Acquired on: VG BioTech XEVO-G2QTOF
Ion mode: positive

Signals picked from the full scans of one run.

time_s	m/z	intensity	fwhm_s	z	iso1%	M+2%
290	578.405	2.7e3	3	-	-	-
291	579.413	1.1e3	2	1	16	-
292	158.961	2.2e3	49	-	-	-
295	351.107	5.6e3	3	-	-	-
295	208.068	1.7e3	3	-	-	-
295	204.123	2.0e3	1	1	9	-
295	369.118	1.6e4	3	1	20	-
295	138.128	1.9e3	3	-	-	-
295	352.110	1.3e3	2	-	-	-
295	202.126	2.5e4	3	-	-	-
295	207.065	1.2e4	3	-	-	-
295	203.129	3.4e3	3	-	-	-
296	191.143	1.1e3	3	-	-	-
296	209.153	1.4e3	3	1	24	-
296	227.155	1.3e3	4	1	21	-
298	575.175	1.0e3	7	-	-	-
300	191.143	2.1e3	3	-	-	-
306	369.119	1.1e3	3	1	21	-
309	325.108	1.6e3	3	-	-	-
310	369.119	1.2e3	1	1	27	-
310	207.065	1.4e3	4	-	-	-
314	160.076	1.5e3	3	-	-	-
314	336.107	1.4e3	3	-	-	-
316	207.066	4.4e3	4	1	14	-
317	575.177	3.6e3	4	1	32	-
320	236.114	1.9e3	3	1	18	16
321	576.179	1.0e3	3	-	-	-
323	543.208	1.4e3	6	-	-	-
323	209.154	1.5e3	3	-	-	-
326	179.107	1.4e3	3	-	-	-
326	161.096	1.2e3	3	1	18	-
326	525.196	1.9e3	3	-	-	-
327	133.101	1.1e3	3	-	-	-
327	191.143	4.2e3	3	-	-	-
327	421.185	1.0e3	2	-	-	-
328	525.200	1.1e3	1	-	-	-
329	327.207	2.5e3	3	-	-	-
336	186.957	1.0e3	7	-	-	-
345	188.201	1.6e3	3	-	-	-
345	186.957	1.0e3	8	-	-	-
353	233.190	1.2e3	2	-	-	-
356	186.957	1.0e3	7	-	-	-
361	321.207	1.9e3	2	1	20	-
361	339.222	1.2e3	1	-	-	-
361	321.209	1.3e3	1	-	-	-
367	201.049	3.9e3	3	-	-	-
368	111.020	1.0e3	2	-	-	-
377	202.123	2.1e3	3	1	17	-
378	232.133	1.2e3	4	-	-	-
379	269.202	3.6e3	3	1	20	-
397	532.301	1.2e3	3	-	-	-
422	111.020	1.3e3	6	-	-	-
423	301.285	1.4e3	3	-	-	-
424	234.098	4.2e3	3	-	-	-
425	181.122	1.3e3	3	-	-	-
429	158.962	1.2e3	1	-	-	-
433	158.961	1.3e3	6	-	-	-
433	225.196	3.5e3	3	-	-	-
438	242.285	3.1e3	4	-	-	-
454	172.170	1.0e3	3	-	-	-
457	149.024	2.0e3	4	-	-	-
457	177.054	1.5e3	3	-	-	-
461	316.285	1.8e3	3	-	-	-
463	233.190	3.5e3	4	-	-	-
467	209.059	5.6e3	4	-	-	-
480	318.300	1.7e3	5	-	-	-
518	112.018	1.1e3	1	-	-	-
520	518.324	1.8e3	5	-	-	-
523	181.123	1.2e3	5	-	-	-
528	476.277	1.8e3	5	-	-	-
531	518.324	5.0e3	5	-	-	-
532	519.327	1.4e3	5	-	-	-
544	112.018	1.3e3	3	-	-	-
555	478.294	1.4e3	4	-	-	-
557	520.341	2.5e3	5	-	-	-
566	478.292	3.6e3	5	1	25	3
569	520.340	6.6e3	5	-	-	-
570	521.343	1.9e3	5	1	14	5
587	641.441	1.5e3	3	-	-	-
598	436.282	1.8e3	4	-	-	-
598	454.294	9.0e3	5	1	28	5
599	313.275	1.2e3	2	-	-	-
599	613.412	4.2e3	5	-	-	-
599	614.415	2.0e3	4	-	-	-
601	496.341	1.4e4	4	1	29	2
602	277.181	2.1e3	4	-	-	-
617	149.023	2.5e3	3	1	8	-
632	228.233	2.5e3	3	-	-	-
633	641.442	1.2e3	3	1	46	12
634	184.986	1.1e3	15	-	-	-
636	139.988	1.5e3	28	1	9	-
638	112.018	1.9e3	10	-	-	-
638	111.020	3.7e3	43	-	-	-
644	353.270	1.5e3	3	-	-	-
652	655.277	2.5e3	2	1	42	14
652	607.254	1.3e3	1	1	60	-
652	283.264	1.2e3	8	-	-	-
654	355.274	2.4e3	2	-	-	-
654	263.238	1.4e3	3	-	-	-
654	525.407	1.8e3	3	1	38	16
654	280.263	1.4e3	3	-	-	-
654	280.266	1.3e3	3	-	-	-
656	452.392	1.4e3	2	1	42	-
656	319.284	1.9e3	3	-	-	-
656	617.421	1.5e3	2	-	-	-
656	407.337	1.1e3	2	-	-	-
656	242.250	1.1e3	2	-	-	-
656	435.291	1.0e3	2	-	-	-
656	482.405	1.2e3	4	1	35	-
656	401.266	1.1e3	1	1	31	17
656	363.310	3.6e3	3	-	-	-
656	408.368	2.8e3	3	1	30	-
657	422.383	1.4e3	4	-	-	-
657	614.482	1.3e3	6	-	-	-
658	570.456	1.5e3	2	-	-	-
659	526.428	1.7e3	6	1	37	8
659	435.288	1.3e3	2	1	37	-
659	181.122	3.8e3	3	-	-	-
659	163.113	1.7e3	1	1	11	-
659	510.435	2.6e3	4	-	-	-
659	381.242	1.5e3	4	-	-	-
659	661.408	1.1e3	1	-	-	-
659	554.463	1.2e3	3	-	-	-
659	233.153	1.1e3	1	-	-	-
659	591.385	1.0e3	7	1	44	-
659	600.414	1.0e4	2	1	29	6
659	422.382	2.9e3	1	-	-	-
659	526.433	2.0e3	4	-	-	-
659	582.404	1.3e3	2	1	44	-
660	617.418	8.1e3	2	1	43	-
660	459.306	2.8e3	3	1	23	-
660	662.415	2.0e3	2	1	68	22
660	655.378	1.8e3	1	1	35	-
660	465.378	1.5e3	4	-	-	-
660	503.334	2.8e3	3	1	32	-
660	547.360	1.9e3	4	-	-	-
660	633.416	1.6e3	2	-	-	-
660	415.281	1.2e3	1	-	-	-
660	599.409	1.7e4	2	-	-	-
660	581.399	2.8e3	2	-	-	-
660	482.405	2.1e3	4	-	-	-
660	645.414	1.9e3	2	-	-	-
660	597.392	1.3e3	1	-	-	-
660	598.400	1.2e3	1	-	-	-
660	587.412	1.1e3	1	1	37	-
660	615.404	6.0e3	3	-	-	-
660	421.352	2.2e3	3	-	-	-
660	167.106	1.9e3	2	-	-	-
660	438.378	1.0e3	3	-	-	-
660	616.410	6.5e3	2	-	-	-
660	466.409	3.7e3	4	-	-	-
660	233.154	1.3e3	2	-	-	-
660	597.397	1.4e3	1	-	-	-
660	467.412	1.2e3	2	-	-	-
660	231.102	3.6e3	2	-	-	-
660	415.280	1.3e3	2	-	-	-
660	305.176	1.2e3	3	-	-	-
661	167.085	1.5e3	2	-	-	-
661	377.326	2.0e3	3	1	18	-
661	655.268	1.3e3	1	-	-	-
661	288.168	1.1e3	3	-	-	-
661	287.164	5.1e3	4	-	-	-
661	231.138	2.8e3	2	-	-	-
661	655.285	1.1e3	1	-	-	-
662	378.264	3.1e3	3	1	31	-
662	363.243	1.2e3	4	-	-	-
662	407.298	5.9e3	4	1	15	-
662	185.096	7.5e3	3	-	-	-
663	129.070	4.2e3	2	1	13	-
663	361.238	3.0e4	3	1	27	-
663	399.193	2.8e4	3	-	-	-
663	259.170	1.9e4	3	1	21	3
663	406.295	1.9e4	5	-	-	-
663	401.194	3.5e3	3	1	22	-
663	526.428	1.0e3	3	-	-	-
663	400.197	7.4e3	3	-	-	-
663	383.219	2.6e3	2	1	26	8
663	186.099	1.4e3	3	-	-	-
664	616.411	1.6e3	1	1	42	-
664	422.382	1.7e3	2	-	-	-
664	383.224	1.5e3	1	-	-	-
664	415.280	1.0e3	2	-	-	-
665	338.342	1.5e3	4	-	-	-
665	422.382	1.6e3	1	-	-	-
666	279.093	1.2e3	16	1	24	-
666	401.199	1.1e3	2	-	-	-
667	337.216	3.3e3	2	-	-	-
667	235.149	2.7e3	2	-	-	-
667	799.441	2.3e3	2	1	46	21
667	375.172	2.1e3	2	-	-	-
667	581.419	1.1e3	1	1	45	-
667	600.418	1.3e3	2	-	-	-
667	616.415	1.1e3	1	1	38	-
667	263.143	1.5e3	3	-	-	-
668	256.264	1.5e4	2	1	17	2
669	659.229	3.6e3	3	-	-	-
669	205.102	1.3e3	3	1	18	-
669	621.272	4.2e4	2	1	42	-
669	620.264	6.5e3	4	-	-	-
669	1241.533	3.4e3	1	1	73	33
669	270.280	2.1e3	2	1	31	-
669	660.230	1.4e3	2	-	-	-
670	583.440	1.1e3	2	-	-	-
670	801.455	1.1e3	1	-	-	-
670	282.280	9.7e3	2	-	-	-
671	283.283	2.2e3	2	-	-	-
671	265.254	1.1e3	2	-	-	-
671	185.096	1.1e3	4	-	-	-
672	282.222	3.2e3	1	1	23	-
673	599.411	5.3e3	4	1	39	-
673	600.423	1.4e3	1	-	-	-
674	381.243	1.0e3	3	-	-	-
674	593.276	1.1e4	2	1	37	12
674	592.269	3.1e3	2	-	-	-
675	279.094	1.3e3	10	-	-	-
676	271.275	1.4e3	1	1	18	-
678	299.200	1.4e3	2	-	-	-
678	599.411	9.9e3	2	1	46	11
678	479.279	3.5e3	2	1	40	-
678	661.411	3.4e3	2	1	53	13
678	615.404	1.9e3	2	-	-	-
678	181.123	1.8e3	2	-	-	-
678	451.285	1.3e3	2	-	-	-
679	381.243	1.9e3	3	1	31	-
679	662.409	1.2e3	1	1	34	-
680	392.375	1.3e3	2	-	-	-
680	436.401	1.8e3	1	1	30	-
680	429.298	1.0e3	2	-	-	-
681	385.271	1.5e3	1	1	31	-
683	188.958	1.1e3	5	-	-	-
684	361.236	1.2e3	1	-	-	-
684	616.407	1.1e3	1	-	-	-
684	599.410	8.8e3	3	1	46	12
684	661.411	2.7e3	3	1	55	6
684	479.278	1.9e3	3	-	-	-
684	381.243	1.8e3	2	1	24	-
685	615.403	1.9e3	4	-	-	-
685	381.241	1.3e3	2	-	-	-
687	279.093	1.1e3	8	-	-	-
688	361.239	1.2e3	4	-	-	-
688	567.421	1.9e3	2	-	-	-
689	645.249	8.8e3	4	1	47	-
689	1251.532	3.2e3	2	-	-	-
689	1212.572	1.1e3	2	-	-	-
689	1213.577	9.8e3	2	1	80	37
689	655.277	2.8e3	2	1	54	-
689	639.283	2.5e3	2	1	30	13
689	607.293	1.4e5	2	1	40	11
689	623.286	1.9e3	2	1	24	11
689	1252.533	2.7e3	2	1	67	16
690	606.285	7.7e3	4	-	-	-
690	622.277	2.3e3	2	-	-	-
690	651.284	1.3e3	2	-	-	-
690	610.289	1.6e3	1	1	20	-
690	599.407	1.3e3	1	-	-	-
691	310.312	5.9e3	2	1	21	-
691	284.296	2.7e3	2	1	26	-
692	399.194	2.9e3	11	-	-	-
693	336.328	1.1e3	1	1	35	-
694	336.326	1.5e3	1	-	-	-
696	625.453	1.1e3	1	-	-	-
696	279.094	1.3e3	6	-	-	-
697	279.097	1.2e3	1	-	-	-
698	391.286	1.1e3	1	-	-	-
698	429.241	1.5e3	2	-	-	-
698	391.282	1.1e3	1	-	-	-
699	190.958	1.0e3	13	-	-	-
700	897.591	1.4e3	2	1	45	-
700	853.568	1.3e3	3	1	42	19
701	809.537	1.3e3	3	-	-	-
701	406.292	2.0e3	2	-	-	-
702	765.512	1.2e3	2	1	39	-
703	786.464	6.6e3	4	-	-	-
704	764.530	6.8e3	3	1	52	30
704	679.346	1.3e3	4	-	-	-
704	785.460	1.4e4	4	-	-	-
704	585.451	8.8e3	3	1	43	-
704	792.562	6.3e3	3	-	-	-
704	787.465	3.2e3	3	-	-	-
704	720.387	1.2e3	1	-	-	-
704	759.409	2.7e3	3	-	-	-
704	738.481	1.2e3	2	1	37	-
704	793.566	3.3e3	3	1	27	-
705	719.376	1.6e3	3	-	-	-
706	279.094	1.5e3	11	-	-	-
710	406.295	2.6e3	21	-	-	-
712	399.191	2.2e3	1	1	30	-
712	361.238	1.2e3	9	1	34	-
714	399.194	2.3e3	18	-	-	-
716	361.238	1.2e3	6	-	-	-
718	338.342	4.4e4	3	1	26	4
718	321.316	4.1e3	3	1	24	-
720	361.240	1.3e3	4	-	-	-
720	361.234	1.2e3	1	-	-	-
720	279.094	1.6e3	12	-	-	-
723	787.472	1.0e3	1	-	-	-
723	813.493	3.5e3	3	1	54	-
723	820.595	1.1e3	2	-	-	-
723	613.485	1.8e3	3	-	-	-
723	610.187	1.4e3	5	-	-	-
723	792.564	1.5e3	3	-	-	-
724	149.931	1.0e3	12	-	-	-
739	188.958	1.0e3	12	-	-	-
740	190.958	1.3e3	11	-	-	-
742	399.194	1.9e3	10	-	-	-
744	188.958	1.4e3	4	-	-	-
745	399.196	1.6e3	1	-	-	-
749	399.193	1.6e3	8	-	-	-
750	361.238	1.2e3	19	-	-	-
751	196.064	1.0e3	22	-	-	-
753	366.373	1.4e3	3	-	-	-
754	399.197	1.3e3	1	-	-	-
754	102.128	2.1e3	3	1	12	-
754	144.983	8.4e3	4	1	7	57
754	232.016	1.3e3	1	-	-	-
755	399.193	1.0e3	2	-	-	-
760	406.295	2.7e3	9	-	-	-
762	188.958	1.2e3	7	-	-	-
765	149.931	1.0e3	4	-	-	-
765	400.193	1.1e3	1	-	-	-
765	399.194	4.8e3	4	1	27	13
765	103.956	1.1e3	3	-	-	-
766	284.911	2.9e3	1	-	-	-
766	286.909	1.2e3	1	-	-	-
766	243.884	1.3e3	1	-	-	-
766	184.986	6.6e4	1	1	7	41
766	111.020	4.7e4	1	-	-	-
766	139.988	3.9e4	1	-	-	-
766	140.996	2.6e4	1	-	-	-
766	112.018	2.0e4	1	-	-	-
766	141.983	1.7e4	1	-	-	-
766	143.959	1.3e4	1	1	6	42
766	142.991	1.1e4	1	1	5	-
766	90.507	7.4e3	1	-	-	-
766	111.521	6.2e3	1	-	-	-
766	188.979	4.3e3	1	-	-	-
766	99.969	3.5e3	1	-	-	-
766	91.505	3.3e3	1	-	-	-
766	112.519	3.2e3	1	1	13	-
766	125.972	3.1e3	1	-	-	-
766	143.983	2.6e3	1	-	-	-
766	98.962	2.3e3	1	-	-	-
766	131.533	1.4e3	1	-	-	-
766	114.017	1.2e3	0	-	-	-
766	127.968	1.2e3	1	-	-	-
766	226.013	1.1e3	0	-	-	-
766	182.021	1.1e3	1	-	-	-
766	113.017	3.8e3	1	-	-	-
766	302.898	1.9e3	2	-	-	-
766	101.965	1.9e3	1	-	-	-
766	975.544	1.7e3	1	-	-	-
766	165.989	1.4e3	2	-	-	-
766	354.931	1.1e3	1	-	-	-
766	196.064	6.3e3	1	-	-	-
766	302.896	1.8e3	2	-	-	-
766	954.606	1.8e3	1	1	55	-
766	116.071	1.6e3	1	-	-	-
766	234.022	1.4e3	1	-	-	-
766	343.925	1.4e3	1	1	21	56
766	613.484	1.7e3	1	1	26	-
766	659.363	1.7e3	2	1	42	-
766	181.987	1.2e3	2	-	-	-
766	223.988	5.7e3	3	1	17	-
766	130.050	1.8e3	2	-	-	-
766	304.897	1.0e3	1	-	-	-
766	182.962	4.2e3	3	-	-	-
766	137.964	2.4e3	3	-	-	-
767	178.991	2.5e3	3	-	-	-
767	335.152	1.8e3	1	1	20	-
767	313.906	1.2e3	2	-	-	-
767	291.889	2.0e3	1	1	15	94
767	250.863	1.4e3	1	-	-	-
767	180.003	1.1e3	2	1	16	-
767	156.991	2.7e3	1	-	-	-
767	115.964	1.4e3	1	-	-	-
767	158.986	1.1e3	2	-	-	-
768	195.994	1.9e3	3	-	-	-
769	126.972	1.0e3	3	-	-	-
771	182.985	4.4e3	6	-	-	-
771	141.959	2.3e3	3	-	-	-
772	89.507	1.1e3	3	-	-	-
772	171.993	1.0e3	2	-	-	-
772	113.964	1.5e3	3	1	5	-
773	254.915	3.0e3	3	-	-	-
774	258.887	2.5e3	3	-	-	-
774	354.840	1.2e3	2	1	29	-
774	165.983	1.1e3	4	1	22	-
774	213.889	1.3e3	3	-	-	-
774	253.909	1.4e3	3	-	-	-
775	241.884	4.5e3	4	-	-	-
775	282.910	3.8e3	4	1	19	-
776	184.985	1.0e3	9	-	-	-
776	110.020	4.1e3	9	-	-	-
778	169.977	3.7e3	14	-	-	-
778	154.990	4.2e3	13	1	7	-
778	199.988	1.4e3	13	-	-	-
778	89.507	1.3e3	8	-	-	-
779	111.985	1.1e3	9	1	9	-
779	158.962	1.2e4	21	-	-	-
780	182.985	7.1e3	21	-	-	-
